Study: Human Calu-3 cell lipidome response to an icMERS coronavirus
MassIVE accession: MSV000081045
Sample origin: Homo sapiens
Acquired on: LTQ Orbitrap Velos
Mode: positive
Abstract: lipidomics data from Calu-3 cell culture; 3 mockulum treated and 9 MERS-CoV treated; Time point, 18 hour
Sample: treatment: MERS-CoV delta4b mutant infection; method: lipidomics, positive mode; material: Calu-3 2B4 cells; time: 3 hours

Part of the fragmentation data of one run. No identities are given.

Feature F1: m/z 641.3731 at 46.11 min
Peak	m/e	I
1	195.0001	251
2	267.1964	53
3	469.4184	49
4	495.4439	130
5	517.4576	1000
6	581.4235	82
7	583.4957	77
8	605.4773	60
9	623.5156	288
10	624.6156	355

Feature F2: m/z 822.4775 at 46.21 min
Peak	m/e	I
1	386.2020	189
2	459.1957	145
3	460.3372	152
4	483.2974	155
5	484.3609	283
6	604.4454	833
7	623.5903	1000
8	637.5161	101
9	763.6219	321
10	804.7365	306

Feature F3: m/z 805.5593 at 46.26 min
Peak	m/e	I
1	152.0065	338
2	219.1742	272
3	241.1561	247
4	370.1734	1000
5	588.3405	603

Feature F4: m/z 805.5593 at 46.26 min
Peak	m/e	I
1	219.1303	30
2	220.1553	20
3	241.1282	85
4	370.2154	599
5	588.4105	1000

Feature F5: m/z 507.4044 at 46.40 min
Peak	m/e	I
1	95.0856	52
2	164.1065	83
3	181.1344	33
4	243.0189	33
5	390.4059	47
6	431.4494	68
7	442.4955	35
8	472.4534	126
9	489.4770	1000
10	490.4929	208

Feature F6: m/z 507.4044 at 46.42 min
Peak	m/e	I
1	435.4645	34
2	447.4168	43
3	450.0766	31
4	471.4885	51
5	472.5452	52
6	488.8676	24
7	489.5342	1000
8	490.5031	231

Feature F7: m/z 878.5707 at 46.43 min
Peak	m/e	I
1	184.0733	355
2	286.9886	53
3	287.1985	30
4	363.0017	32
5	392.3885	33
6	481.2360	43
7	626.2737	29
8	791.4568	291
9	793.4950	1000
10	836.9445	31

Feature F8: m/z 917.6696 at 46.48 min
Peak	m/e	I
1	469.4122	578
2	470.3871	1000
3	471.3762	561

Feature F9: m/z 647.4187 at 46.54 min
Peak	m/e	I
1	535.3220	102
2	591.4061	1000

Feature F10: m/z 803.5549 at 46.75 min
Peak	m/e	I
1	183.9470	62
2	203.1534	58
3	204.0641	47
4	219.0810	1000
5	220.0855	761
6	221.0847	178
7	730.5032	88
8	784.8351	61
9	785.8312	166
10	786.6169	334

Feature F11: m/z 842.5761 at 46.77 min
Peak	m/e	I
1	184.0159	211
2	393.0394	286
3	463.3334	289
4	487.3173	250
5	643.6303	256
6	657.7108	696
7	741.4924	1000
8	783.5347	257
9	824.7718	655
10	825.6719	294

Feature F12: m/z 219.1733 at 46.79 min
Peak	m/e	I
1	121.0430	581
2	123.0914	207
3	135.0556	1000
4	137.0882	181
5	149.0879	428
6	163.0929	566
7	175.1367	202
8	177.2042	264
9	201.1475	477
10	203.1606	346

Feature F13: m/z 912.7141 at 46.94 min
Peak	m/e	I
1	286.9579	1000
2	648.7789	147
3	652.6696	550
4	655.7649	175
5	727.6423	275
6	793.6983	510
7	851.4064	264
8	852.7762	210
9	853.6753	345
10	894.7497	647

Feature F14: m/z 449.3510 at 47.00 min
Peak	m/e	I
1	85.0312	326
2	99.0327	242
3	141.0120	919
4	142.0566	693
5	289.1180	361
6	290.1605	962
7	291.1288	1000
8	308.1770	253
9	309.1842	320
10	431.4045	186

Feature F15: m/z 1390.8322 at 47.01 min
Peak	m/e	I
1	707.2092	954
2	876.4358	316
3	900.7076	435
4	1044.1344	357
5	1134.1967	519
6	1137.9894	1000
7	1247.8375	436
8	1262.0527	306
9	1320.5450	343
10	1374.8673	495

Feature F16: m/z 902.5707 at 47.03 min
Peak	m/e	I
1	455.4469	879
2	456.4645	616
3	469.4648	827
4	470.3934	1000
5	471.4899	195
6	621.5044	238
7	717.8690	275
8	817.8290	243
9	884.6824	440
10	885.7829	232

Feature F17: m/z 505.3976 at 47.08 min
Peak	m/e	I
1	225.2255	173
2	266.3343	192
3	279.3153	289
4	429.4425	203
5	469.4782	217
6	486.7775	215
7	487.5941	1000
8	488.5300	577
9	496.7708	784
10	497.5167	265

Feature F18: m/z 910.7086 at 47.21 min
Peak	m/e	I
1	179.9928	55
2	274.7864	69
3	283.0183	1000
4	284.0216	178
5	285.0172	96
6	350.7059	60
7	483.2365	63
8	628.5356	259
9	650.5181	101
10	810.9337	76

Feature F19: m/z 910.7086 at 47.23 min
Peak	m/e	I
1	283.0646	695
2	284.0821	272
3	285.0580	146
4	628.6087	211
5	649.6522	237
6	650.6934	1000
7	651.5911	321
8	883.4780	142
9	893.0323	201
10	893.7703	178

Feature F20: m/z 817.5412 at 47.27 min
Peak	m/e	I
1	203.1122	46
2	219.1281	1000
3	526.4399	112
4	576.3627	141
5	632.3999	157
6	688.4289	348
7	743.5618	115
8	744.5125	702
9	799.6649	39
10	800.7517	28

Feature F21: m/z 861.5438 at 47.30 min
Peak	m/e	I
1	579.4307	61
2	601.6196	1000
3	605.5268	61
4	620.3712	217
5	662.7347	62
6	676.5802	262
7	699.8045	66
8	843.1935	103
9	843.8061	270
10	844.7850	210

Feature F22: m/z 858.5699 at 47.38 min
Peak	m/e	I
1	121.0858	24
2	157.9049	23
3	184.0731	1000
4	199.1169	23
5	207.9983	151
6	283.0189	131
7	534.1440	24
8	651.5259	39
9	696.3839	28
10	858.5818	97

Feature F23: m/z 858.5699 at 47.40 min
Peak	m/e	I
1	184.0045	398
2	283.0964	361
3	503.2870	310
4	598.6483	835
5	673.7838	933
6	771.6870	499
7	798.7592	587
8	799.7132	1000
9	840.8259	624
10	841.8157	567

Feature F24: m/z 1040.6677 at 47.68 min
Peak	m/e	I
1	264.3223	38
2	536.6747	300
3	554.7324	80
4	698.8776	29
5	716.8054	33
6	860.8236	176
7	876.6568	32
8	878.7320	101
9	1022.0101	41
10	1022.7886	1000

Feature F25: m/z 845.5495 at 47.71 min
Peak	m/e	I
1	120.9662	216
2	184.0731	399
3	264.2690	454
4	265.2718	354
5	283.0190	358
6	341.3044	597
7	385.2742	476
8	407.2548	503
9	459.2485	216
10	505.2309	1000

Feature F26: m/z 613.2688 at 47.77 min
Peak	m/e	I
1	239.1884	521
2	327.2944	202
3	340.0141	264
4	594.6318	67
5	596.1872	1000

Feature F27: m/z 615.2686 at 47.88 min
Peak	m/e	I
1	239.1895	318
2	240.1879	94
3	241.1856	113
4	327.3683	106
5	328.2751	142
6	340.0186	57
7	341.1894	51
8	342.1036	147
9	596.5519	47
10	598.0957	1000

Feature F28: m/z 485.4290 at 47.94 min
Peak	m/e	I
1	330.3168	60
2	344.2627	57
3	411.3116	56
4	425.3459	102
5	426.3804	49
6	427.3933	103
7	429.2490	121
8	449.4242	56
9	467.4114	1000
10	468.3859	148

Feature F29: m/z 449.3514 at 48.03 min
Peak	m/e	I
1	141.0314	876
2	142.0240	718
3	148.9300	806
4	149.9119	552
5	289.0905	419
6	290.1451	755
7	291.1261	869
8	308.1664	744
9	309.1522	1000
10	431.3876	408

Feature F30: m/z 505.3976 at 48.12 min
Peak	m/e	I
1	295.1861	149
2	416.2968	128
3	417.4322	124
4	432.6703	114
5	445.5191	315
6	447.4691	334
7	469.4371	164
8	477.5134	135
9	486.9780	629
10	488.4382	1000

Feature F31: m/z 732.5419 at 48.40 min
Peak	m/e	I
1	184.0151	1000
2	184.9807	233
3	185.9731	110

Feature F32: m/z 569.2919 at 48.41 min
Peak	m/e	I
1	401.1061	181
2	457.1687	1000
3	513.2311	152

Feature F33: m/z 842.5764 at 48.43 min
Peak	m/e	I
1	184.0731	1000
2	185.0798	62
3	345.0110	86
4	441.9731	64
5	463.2194	181
6	464.2233	149
7	485.2014	101
8	519.4819	65
9	547.4321	72
10	677.4188	66

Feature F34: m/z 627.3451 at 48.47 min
Peak	m/e	I
1	203.0673	436
2	239.1569	263
3	297.1868	297
4	313.2144	993
5	315.1607	325
6	339.2502	856
7	341.3073	892
8	342.2886	554
9	371.2813	1000
10	609.5648	726

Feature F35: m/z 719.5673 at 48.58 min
Peak	m/e	I
1	183.9944	1000
2	184.8880	22
3	701.6632	171

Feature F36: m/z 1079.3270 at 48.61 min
Peak	m/e	I
1	376.8421	116
2	473.3331	106
3	497.4429	110
4	633.3917	1000
5	674.5127	110
6	771.9302	105
7	784.6736	104
8	825.5007	111
9	1050.7029	119
10	1061.6890	536

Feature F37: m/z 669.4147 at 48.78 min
Peak	m/e	I
1	283.2402	118
2	341.4117	138
3	557.4700	113
4	609.3998	287
5	610.7194	176
6	611.4761	934
7	613.3864	773
8	624.0056	112
9	651.4025	1000
10	652.4599	371

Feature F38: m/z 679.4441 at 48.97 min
Peak	m/e	I
1	184.0730	530
2	383.1401	241
3	437.1871	129
4	439.2026	583
5	455.1971	282
6	493.2494	343
7	495.2648	229
8	511.2597	1000
9	549.3119	119
10	567.3221	173

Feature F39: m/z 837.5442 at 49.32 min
Peak	m/e	I
1	108.8830	66
2	184.0729	1000
3	185.0760	94
4	210.9852	76
5	236.0304	106
6	328.1195	83
7	379.1153	68
8	598.8334	68
9	652.5378	240
10	654.5004	142

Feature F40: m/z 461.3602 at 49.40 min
Peak	m/e	I
1	85.0602	339
2	99.0400	376
3	113.1119	108
4	141.0472	746
5	148.9490	134
6	155.0941	750
7	289.0865	982
8	303.1282	1000
9	307.1840	324
10	321.2177	260

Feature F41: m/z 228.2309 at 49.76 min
Peak	m/e	I
1	102.1154	159
2	114.1399	146
3	128.0712	247
4	169.0861	122
5	170.1688	128
6	182.2189	124
7	186.0102	191
8	193.1100	444
9	210.1927	1000
10	211.1179	760

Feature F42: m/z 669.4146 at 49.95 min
Peak	m/e	I
1	250.2526	255
2	251.2557	185
3	264.2696	41
4	265.2714	43
5	443.1744	50
6	499.2391	1000
7	500.2437	200
8	555.3024	377
9	556.3021	98
10	611.3624	90

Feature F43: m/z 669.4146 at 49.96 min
Peak	m/e	I
1	250.2477	174
2	264.2881	78
3	488.5529	113
4	506.6738	83
5	609.4854	40
6	611.4056	1000
7	613.6592	47
8	633.6687	40
9	651.6157	432
10	652.4436	96

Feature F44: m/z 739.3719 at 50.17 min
Peak	m/e	I
1	184.0731	1000
2	185.0770	130
3	186.0771	36
4	203.1794	23
5	311.2578	103
6	312.2601	92
7	598.4901	216
8	641.4403	156

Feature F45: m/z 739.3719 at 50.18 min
Peak	m/e	I
1	184.0072	80
2	365.3426	29
3	597.7108	146
4	598.6095	1000
5	641.5157	86
6	720.9371	41
7	722.3716	824

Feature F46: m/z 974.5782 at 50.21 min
Peak	m/e	I
1	391.3026	25
2	583.6424	20
3	584.7621	25
4	627.7166	202
5	780.7457	274
6	916.8124	1000
7	931.0770	37
8	956.8472	96
9	957.8776	28

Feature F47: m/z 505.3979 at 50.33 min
Peak	m/e	I
1	406.3432	55
2	431.5182	53
3	433.5264	191
4	445.5279	66
5	447.4733	92
6	486.5651	57
7	487.5159	1000
8	488.5249	216
9	489.1836	71
10	496.6832	65

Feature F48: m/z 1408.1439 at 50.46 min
Peak	m/e	I
1	685.6968	26
2	686.6741	27
3	703.7299	835
4	704.6577	1000
5	705.6357	237
6	717.7084	36
7	718.6714	40
8	886.7122	528
9	887.7045	775
10	888.6809	217

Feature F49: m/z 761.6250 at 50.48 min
Peak	m/e	I
1	184.0296	1000
2	185.0204	231
3	523.5304	45
4	529.6830	34
5	575.5723	33
6	576.6166	147
7	664.6716	40
8	702.6142	65
9	703.8121	89
10	743.7928	34

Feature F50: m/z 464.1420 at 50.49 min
Peak	m/e	I
1	147.0656	66
2	149.0445	185
3	151.0414	83
4	341.0177	167
5	342.0174	142
6	343.0153	1000
7	359.0289	110
8	360.0292	87
9	361.0257	632
10	431.0865	284

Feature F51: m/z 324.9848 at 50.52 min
Peak	m/e	I
1	189.1952	82
2	251.2130	105
3	267.2018	161
4	271.2933	223
5	282.2389	117
6	283.2165	102
7	289.3234	134
8	306.1415	162
9	307.2912	1000
10	308.2957	136

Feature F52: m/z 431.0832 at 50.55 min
Peak	m/e	I
1	341.0406	212
2	342.0338	274
3	343.0004	1000
4	358.9951	32
5	359.9945	49
6	360.9967	185

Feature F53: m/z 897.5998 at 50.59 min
Peak	m/e	I
1	283.1326	264
2	339.3441	93
3	559.3762	86
4	615.8029	158
5	637.5949	1000
6	703.6924	599
7	712.6918	125
8	713.7665	117
9	852.7594	125
10	879.7549	231

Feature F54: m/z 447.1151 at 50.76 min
Peak	m/e	I
1	147.0656	96
2	149.0231	276
3	149.0446	244
4	341.0170	150
5	342.0175	153
6	343.0149	1000
7	359.0284	118
8	360.0283	96
9	361.0255	630
10	431.0865	96

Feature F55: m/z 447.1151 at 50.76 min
Peak	m/e	I
1	85.1198	39
2	99.0393	29
3	141.0503	124
4	289.1192	133
5	307.1887	60
6	343.0652	32
7	430.1454	48
8	431.1371	1000

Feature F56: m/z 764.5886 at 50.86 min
Peak	m/e	I
1	184.0731	1000
2	185.0767	29
3	579.5244	76
4	623.5022	138
5	666.4587	108

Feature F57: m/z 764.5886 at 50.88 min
Peak	m/e	I
1	183.9538	125
2	577.5430	104
3	578.5658	117
4	579.5849	600
5	623.5278	409
6	666.4987	109
7	706.5575	1000
8	746.4525	20

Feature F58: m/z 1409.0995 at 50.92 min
Peak	m/e	I
1	685.6978	22
2	703.6383	633
3	704.6572	289
4	706.5858	774
5	707.5846	341
6	717.6281	32
7	720.6400	88
8	721.6500	35
9	889.6577	1000
10	890.6196	525

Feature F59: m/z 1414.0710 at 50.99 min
Peak	m/e	I
1	706.8921	1000
2	707.6783	771
3	708.5591	183
4	720.6666	107
5	721.6674	143
6	722.6498	31
7	889.7109	43
8	890.7018	62
9	1354.0492	39

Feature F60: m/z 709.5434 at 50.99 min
Peak	m/e	I
1	124.9997	67
2	184.0732	1000
3	185.0768	353
4	186.0777	243
5	187.0811	30

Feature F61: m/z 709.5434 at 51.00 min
Peak	m/e	I
1	184.0544	1000
2	185.0163	369
3	186.0155	214
4	186.9863	21

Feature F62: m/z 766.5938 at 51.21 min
Peak	m/e	I
1	124.9995	22
2	146.9816	361
3	184.0730	1000
4	185.0767	97
5	186.0777	34
6	561.4858	165
7	583.4690	331
8	625.5115	58
9	668.4583	155
10	707.4579	93

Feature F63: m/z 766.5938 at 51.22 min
Peak	m/e	I
1	183.9391	128
2	583.5247	158
3	623.5703	33
4	624.6157	50
5	625.5651	449
6	668.5945	175
7	707.5345	1000
8	708.5811	662
9	748.6860	27
10	749.6429	55

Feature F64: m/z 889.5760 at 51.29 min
Peak	m/e	I
1	184.0731	1000
2	289.2526	273
3	317.0640	145
4	341.3043	125
5	345.2780	352
6	550.8368	69
7	629.5484	347
8	681.9023	68
9	789.1655	97
10	850.3972	73

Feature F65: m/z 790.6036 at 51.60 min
Peak	m/e	I
1	184.0350	315
2	591.6620	21
3	603.6338	104
4	604.6549	172
5	605.6332	1000
6	649.6077	451
7	692.5590	85
8	731.7061	24
9	732.6295	768
10	772.6877	39

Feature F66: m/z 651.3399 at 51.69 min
Peak	m/e	I
1	277.2273	120
2	295.2272	849
3	322.0099	480
4	341.3133	41
5	371.0759	22
6	632.0925	20
7	632.9397	54
8	634.2262	1000

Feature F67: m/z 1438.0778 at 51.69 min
Peak	m/e	I
1	706.7063	918
2	707.6658	307
3	720.6826	135
4	721.6810	49
5	732.7087	1000
6	733.6560	348
7	746.7009	145
8	747.6794	56
9	889.7280	57
10	915.7294	56

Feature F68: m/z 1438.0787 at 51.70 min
Peak	m/e	I
1	706.6818	923
2	707.6548	51
3	720.6956	133
4	732.6922	1000
5	733.6702	73
6	746.7036	145
7	889.6647	55
8	915.7371	60
9	1379.2047	48

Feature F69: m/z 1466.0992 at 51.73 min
Peak	m/e	I
1	732.6808	606
2	733.6565	1000
3	734.6216	533
4	746.6775	84
5	747.6685	141
6	748.6672	82
7	915.6770	24
8	916.7119	62
9	917.7045	39
10	1407.1561	58

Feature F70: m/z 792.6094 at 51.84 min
Peak	m/e	I
1	183.9610	84
2	607.7124	92
3	609.5293	40
4	651.5831	121
5	732.7081	36
6	733.5925	410
7	734.5731	1000
8	735.2132	31
9	754.6227	43
10	774.4915	45

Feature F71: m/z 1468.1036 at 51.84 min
Peak	m/e	I
1	98.9839	40
2	124.9997	122
3	184.0732	1000
4	185.0768	224
5	186.0776	128

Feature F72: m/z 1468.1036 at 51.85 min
Peak	m/e	I
1	732.6818	271
2	733.7266	740
3	734.7300	1000
4	735.6969	711
5	736.6771	236
6	747.7467	97
7	748.7097	140
8	749.6925	122
9	918.7791	63
10	1409.3181	63

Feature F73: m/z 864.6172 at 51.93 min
Peak	m/e	I
1	522.5519	91
2	540.5712	1000
3	653.6811	252
4	679.6183	372
5	702.4995	120
6	763.5526	24
7	806.6450	690
8	846.7997	51

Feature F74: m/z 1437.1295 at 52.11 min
Peak	m/e	I
1	704.9496	35
2	705.7630	597
3	706.7032	59
4	719.7835	33
5	732.6994	1000
6	733.6730	55
7	746.7095	100
8	915.7213	951
9	916.7137	62

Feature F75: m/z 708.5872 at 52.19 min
Peak	m/e	I
1	183.9950	1000
2	184.9757	372
3	185.9952	252
4	186.9714	37
5	689.6016	27
6	690.6970	47

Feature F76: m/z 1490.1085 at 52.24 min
Peak	m/e	I
1	732.6147	876
2	746.6166	124
3	758.6187	1000
4	772.6387	142
5	915.6849	54
6	941.6637	50
7	1431.0999	52

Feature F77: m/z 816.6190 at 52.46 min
Peak	m/e	I
1	184.0063	193
2	629.6360	137
3	630.6400	197
4	631.6529	1000
5	633.6180	40
6	718.6361	146
7	757.5968	202
8	758.6871	260
9	798.7209	43
10	799.7481	49

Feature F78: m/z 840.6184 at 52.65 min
Peak	m/e	I
1	629.7370	28
2	653.7222	83
3	654.8159	206
4	655.6811	1000
5	782.6810	934

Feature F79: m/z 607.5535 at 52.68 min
Peak	m/e	I
1	247.2696	220
2	248.2831	208
3	249.3143	109
4	265.2744	999
5	266.2888	1000
6	267.2958	516
7	268.3001	350
8	321.3343	183
9	322.3477	308
10	532.6600	243

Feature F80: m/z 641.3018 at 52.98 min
Peak	m/e	I
1	249.2516	50
2	267.2416	751
3	340.0141	305
4	622.5120	29
5	624.2250	1000

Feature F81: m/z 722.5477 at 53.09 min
Peak	m/e	I
1	184.0446	810
2	185.0319	177
3	186.0384	44
4	359.3024	305
5	361.3200	49
6	362.3094	179
7	364.3137	1000
8	597.6101	129
9	598.6014	161
10	704.5868	157

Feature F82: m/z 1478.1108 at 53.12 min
Peak	m/e	I
1	720.6154	835
2	734.6273	126
3	758.6075	1000
4	772.6772	137
5	903.6843	52
6	941.6670	61
7	1419.0780	51

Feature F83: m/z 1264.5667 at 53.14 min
Peak	m/e	I
1	575.6733	453
2	758.7557	572
3	808.7783	778
4	861.3655	1000
5	886.0544	843
6	886.6899	638
7	1145.7002	362
8	1146.8527	535
9	1147.7179	492
10	1173.4087	505

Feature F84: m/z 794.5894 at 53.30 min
Peak	m/e	I
1	183.9869	1000
2	184.9790	222
3	185.9828	66
4	607.7240	36
5	609.6568	57
6	611.6132	24
7	651.6829	60
8	652.6475	36
9	653.6224	188
10	712.6631	48

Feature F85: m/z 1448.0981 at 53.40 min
Peak	m/e	I
1	690.6372	847
2	691.6218	269
3	704.6417	117
4	758.6531	1000
5	759.6355	370
6	772.6539	141
7	773.6733	56
8	873.6375	44
9	941.6833	84
10	1389.0863	38

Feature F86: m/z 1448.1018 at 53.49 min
Peak	m/e	I
1	690.6746	781
2	704.6920	99
3	732.6142	31
4	758.7018	1000
5	772.6929	134
6	873.7600	39
7	941.7466	81
8	1389.1865	56

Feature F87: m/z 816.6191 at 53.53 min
Peak	m/e	I
1	184.0110	65
2	605.6583	470
3	617.7137	39
4	629.6591	46
5	630.7617	96
6	631.6974	1000
7	675.6404	42
8	718.6932	97
9	757.6851	110
10	758.7050	120

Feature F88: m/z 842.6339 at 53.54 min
Peak	m/e	I
1	184.0569	180
2	655.7377	126
3	656.7644	153
4	657.7126	1000
5	783.6626	47
6	784.7471	200
7	824.7435	33

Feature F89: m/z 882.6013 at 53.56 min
Peak	m/e	I
1	184.1081	94
2	308.1246	116
3	502.4036	309
4	504.4982	170
5	600.4050	150
6	626.3576	179
7	795.6772	132
8	822.5944	1000
9	823.6748	379
10	864.7809	269

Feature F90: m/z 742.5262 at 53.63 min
Peak	m/e	I
1	95.0853	40
2	119.0854	27
3	124.9997	28
4	146.9819	51
5	184.0732	1000
6	313.2736	99
7	314.2772	123
8	315.2798	63
9	537.4868	26
10	601.5093	184

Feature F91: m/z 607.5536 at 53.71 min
Peak	m/e	I
1	265.2462	918
2	266.2341	1000
3	267.2451	529
4	268.2328	326
5	321.3009	261
6	322.2859	360
7	323.3344	313
8	341.3647	369
9	342.3544	519
10	532.5541	325

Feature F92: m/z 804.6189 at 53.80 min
Peak	m/e	I
1	183.9910	61
2	605.6445	1000
3	619.6932	26
4	621.5845	58
5	649.6608	29
6	744.7862	63
7	745.6202	373
8	746.6743	725

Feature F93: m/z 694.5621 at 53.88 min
Peak	m/e	I
1	124.9997	29
2	184.0731	1000
3	185.0767	255
4	186.0775	104

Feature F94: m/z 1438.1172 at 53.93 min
Peak	m/e	I
1	690.5909	43
2	691.8364	75
3	692.6358	1000
4	706.6261	107
5	746.6094	768
6	747.5952	77
7	760.6157	156
8	875.7565	36
9	929.6945	106
10	1379.0709	45

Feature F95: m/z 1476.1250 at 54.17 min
Peak	m/e	I
1	692.6644	1000
2	706.7131	104
3	717.7166	53
4	718.7093	71
5	758.6960	68
6	759.7245	55
7	784.6992	785
8	798.6951	166
9	967.7390	103
10	1417.3175	64

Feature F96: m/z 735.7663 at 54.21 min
Peak	m/e	I
1	184.0732	1000
2	185.0768	191
3	186.0779	54
4	368.3886	556

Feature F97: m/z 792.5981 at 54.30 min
Peak	m/e	I
1	184.0935	453
2	605.7111	33
3	606.8164	63
4	607.7000	241
5	608.6210	21
6	651.0475	31
7	651.6852	1000
8	652.5093	170

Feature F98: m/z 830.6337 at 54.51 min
Peak	m/e	I
1	146.9817	421
2	184.0732	332
3	341.3036	32
4	487.2206	21
5	625.5183	178
6	647.5001	1000
7	771.4921	132

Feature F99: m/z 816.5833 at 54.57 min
Peak	m/e	I
1	184.0274	857
2	550.4476	132
3	605.6949	70
4	631.6879	1000
5	675.6603	111
6	718.6460	40
7	755.5828	33
8	756.6449	503
9	757.6384	784
10	773.6250	49

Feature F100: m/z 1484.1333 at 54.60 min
Peak	m/e	I
1	717.8467	73
2	718.6707	1000
3	732.7009	114
4	766.6559	752
5	767.6392	62
6	768.7068	41
7	780.6669	148
8	901.7134	45
9	949.6639	92
10	1425.1888	57
